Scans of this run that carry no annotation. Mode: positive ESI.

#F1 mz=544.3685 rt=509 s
Major (15-100%): 186.1232	227.2015	244.1646	247.8279	273.1888	313.1995	351.7248	380.2422	389.2518	447.2885

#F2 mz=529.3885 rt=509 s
Major (15-100%): 87.0423	99.0792	108.0860	115.0775	117.0910	157.1213	166.1278	175.1315	233.1691	527.4219

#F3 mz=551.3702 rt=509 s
Major (15-100%): 551.3714
Minor (0-15%): 113.0646	135.0345	150.0343	174.0731	296.2559	298.3584	548.4549	549.3708	549.4444

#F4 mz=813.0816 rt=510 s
Major (15-100%): 389.2459	447.2937	505.3312	563.3798	621.4196	679.4626	680.4619	737.4984	809.5468	813.0809

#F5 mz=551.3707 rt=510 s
Major (15-100%): 551.3687
Minor (0-15%): 99.0804	113.0698	116.0527	117.0916	157.1013	213.7841	283.1723	389.2463	397.3432

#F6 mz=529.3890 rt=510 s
Major (15-100%): 87.0434	108.0852	117.0899	175.1324	527.4290
Minor (0-15%): 99.0792	101.0941	115.0727	137.1051	233.1694

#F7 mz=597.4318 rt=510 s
Major (15-100%): 597.4345
Minor (0-15%): 79.0646	233.1712	282.2824	325.3263	406.3614	594.3922	594.4246	595.4764	595.5373

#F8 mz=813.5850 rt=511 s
Major (15-100%): 99.0803	389.2531	447.2942	505.3393	563.3798	621.4161	679.4542	737.5119	795.5433	813.5803

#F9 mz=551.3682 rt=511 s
Major (15-100%): 551.3718
Minor (0-15%): 117.0904	186.1255	251.2183	262.1296	273.1938	380.1610	506.4808	549.3754	549.4161

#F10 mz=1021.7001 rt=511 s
Major (15-100%): 1021.7007
Minor (0-15%): 227.1994	228.2016	364.7402	684.1110	821.5245	963.9857	1017.7371	1018.7685	1019.6505

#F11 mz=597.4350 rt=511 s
Major (15-100%): 597.4343
Minor (0-15%): 282.2826	283.2803	343.3316	557.3798	560.5091	579.5142	594.4894	595.4391	595.4730

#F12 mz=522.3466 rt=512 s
Major (15-100%): 522.3473
Minor (0-15%): 125.1321	243.1070	282.2836	355.2182	369.2463	510.4703	519.4072	520.4177	520.4796

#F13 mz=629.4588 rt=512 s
Major (15-100%): 368.3229	629.4639
Minor (0-15%): 115.1104	117.0924	130.0974	211.0942	214.1557	289.2401	389.2881	627.4736

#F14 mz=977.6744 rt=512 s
Major (15-100%): 977.6743
Minor (0-15%): 167.1495	227.2003	228.1997	233.0652	271.2315	393.2290	777.4856	973.7384	974.7219

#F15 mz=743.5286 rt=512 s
Major (15-100%): 743.5281
Minor (0-15%): 259.1694	273.1501	346.0005	487.3205	725.4577	740.4666	740.5228	741.4785	741.5713

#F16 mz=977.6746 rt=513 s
Major (15-100%): 977.6745
Minor (0-15%): 227.2000	228.2013	777.4974	778.4869	972.7274	973.7213	974.7267	975.7047

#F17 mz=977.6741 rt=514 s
Major (15-100%): 977.6735
Minor (0-15%): 227.1995	228.2038	777.5015	973.7172	974.7184

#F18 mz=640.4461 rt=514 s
Major (15-100%): 640.4454
Minor (0-15%): 115.1109	140.0533	173.0792	214.1507	461.3420	479.3199	637.4430	637.9603	638.4584

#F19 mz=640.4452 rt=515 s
Major (15-100%): 640.4436
Minor (0-15%): 108.0859	115.1138	116.0513	117.0933	135.1143	301.7148	461.3387	597.0237	637.4949

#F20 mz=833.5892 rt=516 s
Major (15-100%): 117.0903	186.1233	233.1733	244.1665	273.1867	447.2920	505.3331	563.3766	621.4155	679.4564

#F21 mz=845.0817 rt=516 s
Major (15-100%): 845.0822
Minor (0-15%): 273.1847	389.2463	505.3343	563.3794	622.4225	679.4593	842.1023	842.6015	843.1030

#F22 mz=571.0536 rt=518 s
Major (15-100%): 571.0515
Minor (0-15%): 108.0864	116.0518	117.0921	123.0406	186.1218	331.2222	389.2507	409.7730	569.4386

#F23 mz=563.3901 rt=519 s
Major (15-100%): 81.0325	186.1231	244.1627	247.8309	273.1892	331.2157	389.2475	409.2637	447.2928	505.3328

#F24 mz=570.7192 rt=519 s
Major (15-100%): 570.7175
Minor (0-15%): 87.0468	99.0804	116.0483	175.1317	411.3599	447.2980	563.3848	567.4269	568.4183

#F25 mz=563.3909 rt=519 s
Major (15-100%): 186.1246	215.1486	228.8164	244.1656	247.8294	273.1866	302.2100	351.2278	380.2464	447.2900

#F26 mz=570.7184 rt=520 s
Major (15-100%): 570.7168
Minor (0-15%): 88.0210	115.0792	116.0535	186.1211	215.1485	228.8176	248.1608	561.3578	563.3773

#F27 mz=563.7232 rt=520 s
Major (15-100%): 81.0326	117.0911	228.8184	244.1693	273.1902	389.2470	409.2624	429.2878	447.2911	561.3681

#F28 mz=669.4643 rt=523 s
Major (15-100%): 669.4628
Minor (0-15%): 137.1073	184.0697	231.1178	259.2009	263.1389	272.1995	645.3909	667.0246	667.4911

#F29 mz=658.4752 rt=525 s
Major (15-100%): 115.1103	173.1553	175.1325	185.1326	214.1556	243.1813	272.1979	301.2167	655.4971	656.5098

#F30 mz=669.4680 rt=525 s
Major (15-100%): 669.4643
Minor (0-15%): 117.0919	173.1517	243.1734	535.6786	603.4031	666.5087	666.9473	666.9825	667.4870

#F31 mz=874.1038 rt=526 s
Major (15-100%): 874.1033
Minor (0-15%): 99.0796	101.0952	117.0892	487.3306	621.4359	679.4634	871.1307	871.6275	872.1213

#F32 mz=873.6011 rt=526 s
Major (15-100%): 873.6018
Minor (0-15%): 331.2253	447.2939	563.3757	621.4187	679.4594	680.4813	737.5065	871.1227	871.6185

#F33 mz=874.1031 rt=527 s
Major (15-100%): 874.1034
Minor (0-15%): 117.0901	331.2244	389.2546	447.2916	621.4193	679.4592	871.1256	871.6240	872.1317

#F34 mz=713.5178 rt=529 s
Major (15-100%): 713.5176
Minor (0-15%): 513.3392

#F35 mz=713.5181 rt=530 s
Major (15-100%): 713.5183
Minor (0-15%): 513.3398

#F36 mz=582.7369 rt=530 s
Major (15-100%): 81.0316	117.0903	186.1245	244.1668	247.8313	273.1909	409.2669	438.2896	447.2895	467.3074

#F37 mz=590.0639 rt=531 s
Major (15-100%): 587.5510	590.0649
Minor (0-15%): 175.1353	186.1223	215.1444	409.7669	445.2769	467.3035	587.3233	588.5560

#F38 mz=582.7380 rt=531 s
Major (15-100%): 99.0804	117.0898	186.1233	215.1450	247.8328	267.1755	380.2431	409.2656	438.2855	447.2934

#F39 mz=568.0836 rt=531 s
Major (15-100%): 108.0857	117.0903	137.1057	175.1329	282.2789	299.3048	310.3105	311.3191	565.5643	566.5673

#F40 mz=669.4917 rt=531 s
Major (15-100%): 669.4916

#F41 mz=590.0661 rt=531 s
Major (15-100%): 590.0641
Minor (0-15%): 108.0847	117.0896	166.1274	233.1741	247.8273	267.1742	587.4028	587.5458	588.5594

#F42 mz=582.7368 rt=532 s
Major (15-100%): 81.0329	99.0805	186.1238	215.1445	228.8151	244.1648	267.1775	273.1854	342.2155	409.2721

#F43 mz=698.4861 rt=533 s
Major (15-100%): 698.4866
Minor (0-15%): 123.1173	171.0474	281.8521	282.1446	293.2208	364.1432	695.5257	696.0128	696.1445

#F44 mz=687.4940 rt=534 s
Major (15-100%): 81.0314	115.1114	173.1581	185.1346	214.1541	243.1740	301.2157	347.2823	685.5258	687.4948

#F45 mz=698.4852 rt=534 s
Major (15-100%): 698.4874
Minor (0-15%): 190.9018	243.1781	272.1940	311.3009	403.2477	695.4868	695.5222	696.0096	696.5175

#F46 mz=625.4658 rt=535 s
Major (15-100%): 622.0288	623.0326	625.4650
Minor (0-15%): 227.9260	289.9426	331.9539	393.9688	477.9900	540.0051	558.0158

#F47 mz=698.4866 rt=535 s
Major (15-100%): 698.4854
Minor (0-15%): 115.1127	173.1547	190.9096	214.1540	417.2804	696.0026	696.0446	696.5188	696.7944

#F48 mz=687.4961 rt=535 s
Major (15-100%): 81.0307	115.1098	117.0907	173.1536	185.1354	214.1556	243.1751	272.1981	685.4832	685.5237

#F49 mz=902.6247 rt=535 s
Major (15-100%): 902.6227
Minor (0-15%): 115.0806	226.1667	244.1739	273.1799	447.2867	737.5018	899.6428	900.1560	900.6497

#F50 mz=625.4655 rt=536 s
Major (15-100%): 622.0296	623.0318	625.4656
Minor (0-15%): 393.9698	475.9913	477.9882	540.0056	558.0159

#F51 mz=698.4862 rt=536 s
Major (15-100%): 698.4869
Minor (0-15%): 117.0941	175.1426	214.1595	312.2962	497.7119	695.0837	695.5124	696.0050	696.5164

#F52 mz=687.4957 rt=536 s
Major (15-100%): 81.0318	115.1122	117.0962	173.1519	175.1327	185.1351	214.1567	243.1776	272.1961	685.5260

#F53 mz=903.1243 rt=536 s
Major (15-100%): 903.1221
Minor (0-15%): 100.0831	101.0996	331.2114	621.4309	679.4728	900.1507	900.6459	901.1599	901.5982

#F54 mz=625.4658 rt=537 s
Major (15-100%): 622.0292	623.0321	625.4656
Minor (0-15%): 245.9370	331.9532	393.9717	477.9891	540.0041	558.0160

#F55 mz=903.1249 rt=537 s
Major (15-100%): 903.1234
Minor (0-15%): 175.1347	244.1642	679.4509	795.5478	891.6312	900.1401	900.6390	901.1522	901.6162

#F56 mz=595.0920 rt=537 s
Major (15-100%): 81.0296	99.0821	108.0856	166.1297	175.1284	195.8039	233.1760	273.1920	447.2919	505.3344

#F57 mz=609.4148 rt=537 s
Major (15-100%): 609.4114
Minor (0-15%): 117.0928	175.1255	233.1748	239.1252	302.7170	329.2216	380.2468	409.2682	607.4030

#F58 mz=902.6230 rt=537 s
Major (15-100%): 902.6211
Minor (0-15%): 115.0739	117.0908	186.1254	302.2105	621.4166	737.5126	891.6353	900.1418	900.6466

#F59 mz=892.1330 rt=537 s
Major (15-100%): 175.1323	302.2053	331.2277	389.2533	505.3332	563.3784	621.4196	679.4627	737.4990	795.5470

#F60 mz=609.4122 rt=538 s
Major (15-100%): 609.4122
Minor (0-15%): 117.0917	175.1327	302.7097	306.2090	461.3402	505.3385	563.3700	588.5374	607.3989

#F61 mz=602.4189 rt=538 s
Major (15-100%): 175.1333	247.8302	351.2279	389.2516	409.2636	409.7736	447.2938	496.8287	505.3359	599.4809

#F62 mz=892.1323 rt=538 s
Major (15-100%): 99.0807	117.0910	175.1332	186.1239	215.1447	244.1651	273.1878	302.2066	331.2283	621.4201

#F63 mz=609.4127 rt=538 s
Major (15-100%): 609.4117
Minor (0-15%): 101.0956	108.0845	117.0902	166.1295	175.1315	186.1108	260.2332	273.1648	606.6080

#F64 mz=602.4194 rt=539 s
Major (15-100%): 247.8296	267.1760	302.2096	389.2504	411.3652	438.2877	447.2932	467.3126	599.4846	600.4884

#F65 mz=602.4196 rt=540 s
Major (15-100%): 81.0318	215.1439	247.8288	273.1848	380.2446	409.2675	411.3648	438.2856	599.4885	600.4885

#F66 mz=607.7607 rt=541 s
Major (15-100%): 99.0806	117.0925	177.1184	233.1753	247.8275	285.2050	306.2991	496.8475	604.5657	605.4761

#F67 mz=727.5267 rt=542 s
Major (15-100%): 727.5234
Minor (0-15%): 117.0898	175.1419	368.3208	380.2505	559.2368	685.4413	724.5312	725.5520	725.9138

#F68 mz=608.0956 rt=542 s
Major (15-100%): 116.0520	117.0895	164.0210	175.1367	329.2219	409.2681	467.2972	496.3423	505.3340	561.3599

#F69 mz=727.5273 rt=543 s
Major (15-100%): 727.5258
Minor (0-15%): 121.1066	215.1565	269.2248	559.4248	723.5612	724.5101	724.5666	725.5070	725.5399

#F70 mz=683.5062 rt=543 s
Major (15-100%): 683.5073
Minor (0-15%): 108.0863	180.1055	285.1040	341.2112	680.5335	680.6042	681.0536	681.3715	681.4683

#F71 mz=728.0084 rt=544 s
Major (15-100%): 725.5269	728.0087
Minor (0-15%): 231.1340	264.8353	463.3660	670.4683	724.5829	724.9998	725.4711	726.5055

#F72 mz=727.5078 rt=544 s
Major (15-100%): 727.5118
Minor (0-15%): 123.0494	187.1305	272.1967	413.1795	549.3661	724.5199	725.0297	725.5400	725.7454

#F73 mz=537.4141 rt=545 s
Major (15-100%): 537.4170
Minor (0-15%): 81.0478	81.0675	135.0373	138.0230	187.1105	250.2517	431.1895	522.4903	522.5203

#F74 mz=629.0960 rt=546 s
Major (15-100%): 629.0943
Minor (0-15%): 117.0912	137.1069	157.1222	186.1248	215.1435	248.1621	447.3657	626.9211	627.5051

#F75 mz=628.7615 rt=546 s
Major (15-100%): 628.7595
Minor (0-15%): 117.0904	137.1024	157.1216	190.8999	213.0968	273.1873	447.3594	621.4429	625.4610

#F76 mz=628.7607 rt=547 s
Major (15-100%): 628.7586
Minor (0-15%): 117.0904	140.0499	175.1311	195.8050	272.1777	273.1937	447.3624	448.3588	625.4440

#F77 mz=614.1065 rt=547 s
Major (15-100%): 81.0298	108.0857	117.0890	137.1046	175.1320	176.7906	195.1495	215.1481	244.1672	447.2933

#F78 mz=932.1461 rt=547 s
Major (15-100%): 932.1448
Minor (0-15%): 117.0905	302.2072	563.3683	622.4290	795.5251	853.5971	929.1722	929.6725	930.1725

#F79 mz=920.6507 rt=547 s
Major (15-100%): 117.0910	186.1232	273.1877	302.2062	331.2322	331.7299	505.3351	563.3778	679.4611	737.4994

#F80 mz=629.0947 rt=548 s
Major (15-100%): 447.3600	629.0938
Minor (0-15%): 99.0793	115.0750	140.0501	157.1064	175.1324	204.0143	267.1747	448.3666

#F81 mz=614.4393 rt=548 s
Major (15-100%): 87.0441	108.0861	117.0907	137.1056	166.1278	175.1359	215.1509	447.2943	505.3447	563.3831

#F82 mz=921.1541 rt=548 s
Major (15-100%): 244.1654	273.1871	302.2067	331.2259	389.2601	563.3776	621.4149	679.4575	737.5056	795.5392

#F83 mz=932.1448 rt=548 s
Major (15-100%): 932.1456
Minor (0-15%): 447.2905	563.3752	854.5873	911.6183	921.1626	929.1636	929.4349	929.6639	930.1761

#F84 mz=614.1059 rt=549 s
Major (15-100%): 81.0318	108.0858	115.0751	117.0901	166.1287	175.1320	195.1480	195.8044	215.1481	233.1717

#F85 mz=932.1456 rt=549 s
Major (15-100%): 932.1447
Minor (0-15%): 227.2009	505.3368	563.3795	679.4580	737.4997	929.1603	929.6634	930.1669	930.6384

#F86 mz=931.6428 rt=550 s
Major (15-100%): 931.6427
Minor (0-15%): 117.0908	447.2900	563.3716	621.4153	679.4593	795.5500	853.5900	929.1753	929.6715

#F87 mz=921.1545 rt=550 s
Major (15-100%): 117.0909	157.1214	215.1460	244.1654	273.1869	302.2082	563.3805	621.4180	679.4583	737.5026

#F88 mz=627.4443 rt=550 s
Major (15-100%): 140.0493	204.0124	215.1452	267.1756	447.2921	447.3598	624.0348	625.0385
Minor (0-15%): 247.8299	563.3754

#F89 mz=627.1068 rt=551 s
Major (15-100%): 140.0513	204.0108	447.3580	623.0358	624.0321	625.0411
Minor (0-15%): 267.1773	306.2061	409.2643	447.2934

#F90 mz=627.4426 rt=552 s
Major (15-100%): 140.0506	204.0115	447.3578	448.3619	624.0355
Minor (0-15%): 175.1321	190.9027	389.2434	542.0071	625.0337

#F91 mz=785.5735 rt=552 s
Major (15-100%): 785.5733
Minor (0-15%): 99.0816	108.0881	117.0896	175.1291	195.1491	233.1686	273.1912	506.3364	782.5115

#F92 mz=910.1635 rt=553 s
Major (15-100%): 101.0958	117.0923	157.1243	175.1308	204.1546	233.1734	262.1953	291.2151	349.2578	407.2976

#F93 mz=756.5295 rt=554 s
Major (15-100%): 756.5300
Minor (0-15%): 117.0905	175.1303	371.2415	523.3818	741.7105	753.5356	754.1896	754.5270	754.6028

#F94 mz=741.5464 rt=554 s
Major (15-100%): 741.5483
Minor (0-15%): 173.1544	214.1559	241.0857	243.1802	327.2153	348.2068	739.4890	739.5695	740.0269

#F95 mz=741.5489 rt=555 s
Major (15-100%): 741.5486
Minor (0-15%): 115.1112	214.1538	272.1880	331.2313	502.3270	719.6211	738.6136	738.7504	738.9991

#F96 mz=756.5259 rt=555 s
Major (15-100%): 756.5298
Minor (0-15%): 204.1511	225.0905	282.2731	591.3764	753.0439	753.5074	753.5604	753.7638	754.5620

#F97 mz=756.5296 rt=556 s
Major (15-100%): 756.5302
Minor (0-15%): 173.1486	243.1901	273.1991	291.2157	411.3774	753.5257	753.8502	754.0495	754.5501

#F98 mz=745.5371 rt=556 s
Major (15-100%): 115.1114	157.1264	173.1559	175.1339	185.1371	741.5443	742.0062	742.5543	743.5533
Minor (0-15%): 381.7718

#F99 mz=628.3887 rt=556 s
Major (15-100%): 108.0855	140.0489	204.0090	233.1757	267.1797	447.3591	448.3561	449.3615	625.4310	628.3817

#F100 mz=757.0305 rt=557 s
Major (15-100%): 757.0319
Minor (0-15%): 108.0857	117.0907	233.1771	272.1905	753.2632	754.0416	754.5605	755.0386	755.4915
